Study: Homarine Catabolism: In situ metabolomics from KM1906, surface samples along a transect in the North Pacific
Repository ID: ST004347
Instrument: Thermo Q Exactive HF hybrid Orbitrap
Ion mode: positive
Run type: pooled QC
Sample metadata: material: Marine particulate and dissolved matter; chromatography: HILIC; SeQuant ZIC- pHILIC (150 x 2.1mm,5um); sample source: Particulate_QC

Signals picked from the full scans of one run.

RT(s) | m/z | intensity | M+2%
702 | 245.099 | 4.3e5 | -
705 | 338.182 | 3.7e5 | -
706 | 296.161 | 5.4e5 | -
707 | 338.342 | 8.4e5 | -
709 | 88.076 | 3.3e5 | -
710 | 192.024 | 8.0e5 | -
711 | 148.060 | 4.9e7 | 1
711 | 130.050 | 9.5e6 | -
711 | 84.045 | 7.0e6 | -
711 | 102.055 | 2.2e6 | -
711 | 259.031 | 8.1e5 | -
711 | 170.042 | 5.1e5 | -
711 | 226.038 | 4.6e5 | -
711 | 171.076 | 3.9e5 | -
711 | 398.041 | 2.4e5 | -
715 | 219.098 | 3.8e5 | -
715 | 361.183 | 3.5e5 | -
716 | 246.156 | 1.9e6 | -
716 | 336.096 | 1.7e6 | 5
717 | 341.051 | 8.8e5 | -
718 | 83.061 | 6.6e5 | -
718 | 118.062 | 6.4e5 | -
719 | 176.103 | 2.0e6 | -
719 | 159.077 | 1.4e6 | -
719 | 363.033 | 5.7e5 | -
719 | 198.085 | 2.3e5 | -
723 | 162.076 | 1.6e6 | 3
723 | 144.066 | 5.6e5 | -
724 | 184.073 | 3.8e6 | -
724 | 262.051 | 3.8e5 | -
724 | 111.069 | 3.3e5 | -
725 | 72.081 | 2.4e5 | -
727 | 218.150 | 1.1e6 | -
727 | 276.167 | 4.8e5 | -
727 | 88.040 | 2.9e5 | -
728 | 134.045 | 2.3e6 | 1
728 | 178.009 | 3.0e5 | -
729 | 248.161 | 3.9e5 | -
730 | 399.145 | 6.3e5 | -
733 | 285.646 | 3.5e5 | -
